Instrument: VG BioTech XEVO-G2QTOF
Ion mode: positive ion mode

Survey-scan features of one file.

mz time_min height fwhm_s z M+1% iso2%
408.291 4.65 5.6e2 1 - - -
347.057 4.66 1.6e3 3 - - -
443.316 4.66 1.3e3 2 - - -
576.300 4.66 1.2e3 2 - - -
459.295 4.66 1.1e3 3 - - -
948.486 4.66 7.9e2 3 1 23 -
83.085 4.66 2.0e3 3 - - -
794.353 4.66 5.5e2 3 1 52 -
785.432 4.66 1.9e3 3 - - -
594.308 4.66 1.8e3 3 - - -
347.054 4.66 1.5e3 2 - - -
101.096 4.66 1.4e3 4 - - -
605.367 4.66 1.2e3 1 - - -
206.092 4.66 9.3e2 4 - - -
397.131 4.66 8.6e2 1 1 18 -
565.210 4.67 1.1e3 3 - - -
551.225 4.67 5.8e2 1 - - -
311.236 4.67 1.1e3 4 - - -
623.378 4.67 7.6e2 3 - - -
573.280 4.67 6.5e2 2 - - -
175.147 4.67 9.4e2 2 - - -
325.112 4.67 7.6e2 3 - - -
219.174 4.67 5.5e2 2 - - -
329.246 4.68 1.2e3 4 - - -
947.475 4.68 7.0e2 2 - - -
435.247 4.68 7.6e2 1 - - -
408.264 4.68 6.4e2 2 - - -
552.230 4.68 5.7e2 1 - - -
267.173 4.68 8.1e2 3 - - -
409.171 4.68 7.9e2 2 - - -
552.218 4.71 6.1e2 0 - - -
441.296 4.71 9.0e2 4 - - -
754.313 4.71 8.4e2 2 - - -
553.235 4.71 7.1e2 2 - - -
719.320 4.71 1.6e3 2 - - -
590.289 4.71 1.0e3 1 - - -
534.226 4.71 9.4e2 1 - - -
342.148 4.71 9.2e2 3 2 38 -
365.141 4.71 1.4e3 3 - - -
591.278 4.71 5.9e2 3 - - -
721.327 4.71 5.6e2 1 - - -
143.069 4.72 9.5e2 3 - - -
158.960 4.72 6.6e2 4 - - -
567.233 4.72 1.4e3 3 - - -
720.319 4.72 7.3e2 1 - - -
381.135 4.72 6.3e2 3 - - -
123.116 4.72 5.4e2 4 - - -
549.219 4.72 5.4e2 1 - - -
219.174 4.72 5.9e2 5 - - -
165.127 4.72 5.7e2 3 - - -
350.150 4.73 8.4e2 3 2 32 -
201.162 4.73 7.4e2 1 - - -
755.332 4.73 1.3e3 3 1 29 -
147.116 4.73 8.6e2 2 - - -
739.347 4.73 1.3e3 1 - - -
342.159 4.73 6.0e2 2 - - -
735.318 4.73 5.5e2 2 1 59 -
574.287 4.74 9.3e2 2 1 31 -
421.274 4.74 7.4e2 1 - - -
194.115 4.74 6.2e2 0 - - -
502.263 4.74 1.2e3 2 - - -
495.165 4.74 7.6e2 2 1 30 -
440.195 4.74 6.8e2 1 - - -
735.311 4.74 6.0e2 5 - - -
439.289 4.75 9.8e2 1 - - -
133.100 4.75 1.3e3 3 - - -
567.239 4.75 1.2e3 1 - - -
549.217 4.75 6.4e2 1 - - -
135.080 4.75 6.1e2 2 - - -
421.184 4.75 1.5e3 2 - - -
194.117 4.75 9.2e2 2 - - -
590.273 4.75 6.9e2 1 - - -
458.211 4.75 1.1e3 3 - - -
765.371 4.75 1.0e3 2 1 52 -
407.262 4.75 7.5e2 1 - - -
422.194 4.75 5.4e2 2 - - -
439.283 4.75 1.6e3 3 1 32 -
192.145 4.76 7.9e2 3 - - -
407.253 4.76 5.8e2 2 - - -
765.355 4.76 1.0e3 1 - - -
1151.564 4.76 1.1e3 2 1 72 21
607.371 4.76 1.0e3 3 1 36 -
551.221 4.76 5.5e2 1 - - -
989.514 4.76 5.5e2 0 - - -
457.294 4.76 1.6e3 2 - - -
421.269 4.76 1.4e3 2 - - -
487.268 4.76 8.9e2 3 - - -
1151.546 4.76 1.7e3 1 1 47 -
407.290 4.76 1.3e3 1 1 38 -
489.278 4.76 7.9e2 2 1 32 -
443.322 4.76 7.6e2 1 1 30 -
425.304 4.77 1.8e3 2 - - -
723.356 4.77 1.7e3 3 1 42 13
1151.534 4.77 1.3e3 2 - - -
177.054 4.77 7.4e2 4 1 16 -
205.071 4.77 1.1e3 2 - - -
989.484 4.77 8.1e2 1 - - -
567.225 4.77 6.9e2 1 - - -
549.214 4.77 5.5e2 3 - - -
127.038 4.77 9.3e2 4 - - -
569.241 4.77 1.7e3 3 1 40 -
407.294 4.77 1.1e3 2 - - -
489.292 4.77 6.8e2 1 - - -
765.382 4.77 6.7e2 2 - - -
426.311 4.77 6.1e2 2 - - -
607.354 4.77 5.5e2 1 - - -
453.263 4.77 1.9e3 3 - - -
989.498 4.77 8.8e2 1 - - -
187.096 4.78 1.1e3 1 - - -
187.060 4.78 8.4e2 3 - - -
367.124 4.78 7.5e2 2 - - -
458.299 4.78 5.5e2 2 - - -
457.299 4.78 1.1e3 1 - - -
604.259 4.78 6.4e2 1 - - -
421.277 4.78 9.3e2 1 - - -
570.253 4.78 6.5e2 1 - - -
443.313 4.78 9.5e2 3 - - -
454.265 4.78 6.1e2 3 - - -
151.075 4.79 9.8e2 3 - - -
395.335 4.79 1.6e3 1 1 33 -
1226.620 4.79 1.2e3 2 1 30 -
1000.139 4.79 8.5e2 2 - - -
999.887 4.79 7.8e2 1 1 47 -
784.376 4.79 6.0e2 1 - - -
329.247 4.79 1.3e3 4 - - -
393.315 4.79 6.8e2 1 - - -
1334.168 4.79 6.2e2 1 - - -
1333.848 4.79 1.1e3 1 - - -
575.388 4.79 7.0e2 1 - - -
592.293 4.79 1.3e3 3 - - -
460.312 4.79 1.0e3 2 - - -
1332.521 4.79 6.4e2 1 3 183 -
201.163 4.79 5.4e2 2 - - -
1225.616 4.79 1.5e3 2 - - -
311.236 4.79 1.3e3 4 - - -
411.321 4.79 8.0e2 1 - - -
187.095 4.79 7.7e2 1 - - -
555.367 4.79 5.9e2 2 - - -
397.345 4.80 1.2e3 1 - - -
1332.837 4.80 8.1e2 2 - - -
209.153 4.80 1.8e3 3 - - -
575.393 4.80 1.4e3 2 1 38 20
253.194 4.80 9.9e2 2 - - -
295.240 4.80 9.8e2 1 - - -
442.303 4.80 7.0e2 3 - - -
737.435 4.80 6.2e2 1 - - -
557.383 4.80 2.0e3 3 - - -
405.277 4.80 1.1e3 3 1 36 -
460.304 4.80 8.0e2 1 - - -
1226.643 4.80 6.0e2 1 - - -
572.275 4.80 5.9e2 1 - - -
590.280 4.80 1.1e3 3 - - -
271.205 4.80 9.5e2 3 - - -
311.243 4.80 6.2e2 1 - - -
489.291 4.80 5.6e2 1 - - -
1333.514 4.80 1.4e3 3 - - -
1333.183 4.80 1.3e3 2 - - -
295.242 4.80 9.8e2 3 - - -
424.293 4.80 7.1e2 2 - - -
609.283 4.81 9.8e2 1 - - -
443.315 4.81 5.6e2 1 - - -
558.389 4.81 8.6e2 2 - - -
737.444 4.81 6.2e2 1 1 38 -
557.397 4.81 1.1e3 1 - - -
539.375 4.81 9.2e2 3 - - -
325.113 4.81 8.5e2 3 - - -
396.331 4.81 8.5e2 2 - - -
591.390 4.81 8.0e2 2 - - -
610.312 4.82 1.3e3 1 - - -
413.341 4.82 1.2e3 3 1 33 -
626.287 4.82 8.4e2 1 - - -
123.116 4.82 1.1e3 2 - - -
588.260 4.82 9.2e2 1 1 32 -
805.316 4.82 8.0e2 2 - - -
253.196 4.82 7.3e2 1 - - -
722.342 4.82 5.5e2 3 - - -
397.348 4.82 1.1e3 2 - - -
405.266 4.83 6.1e2 1 - - -
123.080 4.83 5.7e2 3 - - -
721.352 4.83 7.7e2 2 - - -
201.162 4.83 7.8e2 1 - - -
440.195 4.83 7.5e2 2 - - -
569.230 4.83 6.0e2 1 - - -
122.028 4.83 5.9e2 2 - - -
721.336 4.83 9.7e2 3 - - -
125.096 4.83 6.7e2 2 - - -
549.217 4.84 1.1e3 3 - - -
420.182 4.84 8.8e2 2 - - -
737.331 4.84 6.8e2 4 - - -
158.961 4.84 7.3e2 6 - - -
421.186 4.84 6.2e2 3 - - -
122.026 4.84 5.6e2 1 - - -
253.190 4.84 6.8e2 2 - - -
439.290 4.84 5.7e2 1 - - -
805.318 4.84 5.5e2 1 - - -
423.294 4.84 9.2e2 1 - - -
283.167 4.84 6.1e2 2 - - -
569.237 4.84 5.6e2 1 - - -
381.137 4.85 8.1e2 3 - - -
440.199 4.85 7.2e2 1 - - -
565.206 4.85 6.1e2 0 - - -
459.303 4.85 5.6e2 1 - - -
423.256 4.85 6.1e2 3 - - -
551.238 4.85 5.4e2 1 - - -
451.240 4.85 7.5e2 2 - - -
421.272 4.85 6.9e2 1 - - -
133.101 4.85 5.8e2 3 - - -
567.230 4.86 9.6e2 3 - - -
457.294 4.86 7.4e2 1 - - -
603.354 4.86 5.5e2 3 - - -
191.143 4.86 1.8e3 3 - - -
787.311 4.86 7.8e2 2 1 70 26
594.294 4.86 1.9e3 1 - - -
231.049 4.86 5.8e2 1 - - -
721.337 4.87 6.4e2 1 - - -
588.273 4.87 5.4e2 2 - - -
432.216 4.87 6.5e2 2 - - -
787.301 4.87 8.2e2 1 - - -
209.156 4.87 5.8e2 2 - - -
497.173 4.87 7.4e2 1 - - -
175.148 4.87 8.6e2 3 - - -
504.281 4.87 8.4e2 3 - - -
551.232 4.87 6.0e2 2 - - -
787.320 4.88 6.7e2 1 - - -
612.302 4.88 5.6e2 1 - - -
407.299 4.88 5.5e2 1 - - -
589.268 4.88 7.8e2 1 - - -
421.277 4.88 6.3e2 2 1 36 93
699.308 4.88 5.9e2 0 - - -
590.279 4.89 1.1e3 2 - - -
135.116 4.89 8.9e2 4 - - -
311.237 4.89 6.2e2 1 - - -
583.227 4.89 5.8e2 2 1 37 -
549.220 4.89 6.6e2 1 1 37 -
423.287 4.89 5.8e2 2 - - -
425.303 4.89 1.6e3 1 - - -
311.234 4.89 7.0e2 1 - - -
588.265 4.90 1.5e3 2 - - -
235.169 4.90 7.6e2 2 - - -
624.275 4.90 1.1e3 2 - - -
432.218 4.90 5.7e2 1 - - -
283.166 4.90 5.4e2 1 - - -
311.240 4.90 6.2e2 1 - - -
785.421 4.90 6.1e2 1 1 54 -
547.202 4.90 9.5e2 3 1 22 -
567.219 4.90 7.8e2 1 1 48 -
868.378 4.90 6.1e2 2 - - -
407.294 4.91 1.2e3 4 - - -
811.348 4.91 8.2e2 1 1 26 -
329.248 4.91 8.1e2 4 1 25 -
585.239 4.91 9.8e2 2 - - -
787.310 4.91 7.2e2 2 - - -
549.215 4.91 1.2e3 2 - - -
451.248 4.91 6.2e2 1 - - -
590.292 4.91 5.7e2 1 - - -
565.210 4.91 9.5e2 3 - - -
158.960 4.92 7.2e2 1 - - -
810.345 4.92 1.4e3 2 1 37 -
425.305 4.92 1.5e3 3 - - -
311.233 4.92 5.6e2 1 - - -
405.277 4.92 9.5e2 2 - - -
459.310 4.92 5.7e2 2 - - -
327.232 4.93 1.5e3 3 1 26 -
443.314 4.93 9.7e2 4 1 32 -
608.289 4.93 9.4e2 1 - - -
459.214 4.93 6.4e2 1 - - -
469.249 4.93 5.9e2 1 - - -
989.494 4.93 5.5e2 3 1 66 -
810.354 4.93 8.4e2 1 - - -
782.387 4.93 7.0e2 2 1 44 -
583.223 4.93 5.7e2 1 - - -
457.297 4.93 5.7e2 1 - - -
440.250 4.94 6.2e2 1 1 40 -
469.255 4.94 5.8e2 1 - - -
441.299 4.94 2.0e3 3 - - -
467.227 4.94 1.9e3 1 - - -
455.285 4.94 7.9e2 1 - - -
585.230 4.94 5.9e2 1 - - -
201.164 4.94 1.2e3 4 - - -
219.174 4.94 9.9e2 3 - - -
345.242 4.94 8.3e2 3 - - -
163.038 4.94 9.8e2 3 - - -
721.341 4.95 8.2e2 1 1 42 -
467.233 4.95 1.8e3 4 - - -
365.142 4.95 1.4e3 5 - - -
549.222 4.95 5.7e2 2 - - -
314.138 4.96 9.7e2 3 - - -
329.247 4.96 6.2e2 1 - - -
211.169 4.96 8.5e2 3 - - -
636.302 4.97 1.7e3 3 1 32 14
551.232 4.97 1.3e3 3 - - -
737.331 4.97 8.9e2 1 - - -
205.070 4.97 8.4e2 3 - - -
637.297 4.97 6.0e2 1 1 28 -
553.239 4.97 5.5e2 2 - - -
459.289 4.97 6.1e2 1 - - -
359.187 4.97 5.9e2 2 - - -
553.249 4.98 6.1e2 1 - - -
437.268 4.98 8.6e2 3 1 35 -
425.302 4.98 8.5e2 3 - - -
441.297 4.98 1.9e3 1 - - -
737.343 4.98 7.5e2 1 - - -
459.226 4.98 7.0e2 1 - - -
455.272 4.98 6.8e2 1 - - -
665.406 4.98 6.6e2 3 1 37 -
187.059 4.98 6.2e2 4 - - -
737.331 4.99 1.3e3 2 1 37 -
459.301 4.99 1.2e3 3 - - -
735.320 4.99 1.2e3 3 - - -
285.629 4.99 9.1e2 3 - - -
545.189 4.99 6.1e2 1 - - -
342.207 4.99 6.0e2 1 - - -
1466.704 4.99 7.6e2 2 - - -
123.080 4.99 6.5e2 3 - - -
280.636 4.99 5.6e2 3 - - -
576.299 4.99 1.8e3 3 - - -
405.277 4.99 6.4e2 4 - - -
812.329 4.99 5.6e2 1 - - -
125.095 5.00 8.3e2 4 - - -
442.302 5.00 6.3e2 2 - - -
465.227 5.00 5.8e2 1 - - -
574.286 5.00 7.3e2 1 - - -
441.298 5.00 1.8e3 1 - - -
294.634 5.00 1.1e3 3 - - -
756.322 5.00 7.3e2 1 1 27 -
345.243 5.00 6.5e2 2 - - -
608.297 5.00 6.1e2 1 - - -
122.026 5.00 6.0e2 2 - - -
221.190 5.01 1.6e3 4 - - -
203.179 5.01 1.3e3 4 - - -
1406.647 5.01 5.9e2 1 - - -
469.264 5.01 5.6e2 1 - - -
574.279 5.01 9.8e2 1 1 43 -
458.297 5.01 5.7e2 1 - - -
721.342 5.02 7.7e2 2 - - -
721.336 5.02 6.6e2 2 - - -
756.333 5.02 1.1e3 2 - - -
455.277 5.02 1.1e3 4 - - -
574.290 5.02 9.3e2 1 - - -
707.366 5.02 7.4e2 1 - - -
735.313 5.02 1.1e3 4 - - -
568.239 5.02 6.7e2 2 - - -
723.356 5.02 1.3e3 2 1 46 -
783.374 5.02 9.1e2 2 1 55 -
737.320 5.03 6.3e2 2 - - -
756.344 5.03 7.1e2 1 - - -
421.273 5.03 1.1e3 2 - - -
783.388 5.03 8.2e2 3 - - -
127.038 5.03 6.9e2 5 - - -
395.327 5.03 1.2e3 1 - - -
823.455 5.03 9.1e2 1 - - -
643.386 5.03 8.1e2 2 1 45 -
253.193 5.03 5.5e2 1 - - -
359.187 5.04 6.3e2 3 - - -
439.284 5.04 1.2e3 3 - - -
377.320 5.04 9.1e2 1 - - -
645.399 5.04 7.8e2 2 - - -
295.243 5.04 7.8e2 1 - - -
824.438 5.04 6.1e2 1 - - -
707.368 5.04 5.5e2 3 - - -
255.210 5.04 1.9e3 3 - - -
395.330 5.04 1.8e3 3 - - -
661.392 5.04 1.4e3 2 - - -
574.280 5.04 7.9e2 1 - - -
823.443 5.04 1.2e3 1 1 39 16
313.252 5.04 2.0e3 3 1 29 -
557.380 5.04 9.6e2 3 1 32 -
158.001 5.04 6.1e2 2 - - -
665.410 5.05 1.2e3 3 1 48 -
735.325 5.05 7.7e2 1 - - -
231.050 5.05 6.9e2 5 - - -
643.376 5.05 5.8e2 1 - - -
662.390 5.05 5.6e2 2 - - -
519.260 5.05 5.7e2 2 - - -
453.266 5.05 7.8e2 2 - - -
551.230 5.05 1.5e3 3 - - -
424.282 5.06 5.4e2 1 - - -
435.250 5.06 8.6e2 3 - - -
284.129 5.06 7.8e2 3 - - -
123.116 5.06 6.5e2 3 - - -
593.291 5.06 6.0e2 1 - - -
661.382 5.06 8.8e2 1 - - -
661.405 5.06 7.6e2 1 - - -
599.219 5.07 1.0e3 3 - - -
381.136 5.07 6.0e2 3 - - -
535.222 5.07 9.1e2 3 - - -
405.275 5.07 1.3e3 2 - - -
568.233 5.07 8.3e2 1 - - -
609.292 5.07 6.7e2 1 - - -
583.224 5.07 7.2e2 1 - - -
549.218 5.07 8.5e2 3 - - -
737.334 5.08 1.3e3 4 1 43 -
549.210 5.08 7.8e2 3 1 52 -
551.240 5.08 5.8e2 1 - - -
726.378 5.09 1.8e3 3 - - -
405.284 5.09 8.8e2 1 - - -
568.230 5.09 9.4e2 2 1 38 -
249.147 5.09 6.1e2 2 - - -
740.351 5.09 1.1e3 3 - - -
135.117 5.09 5.6e2 3 - - -
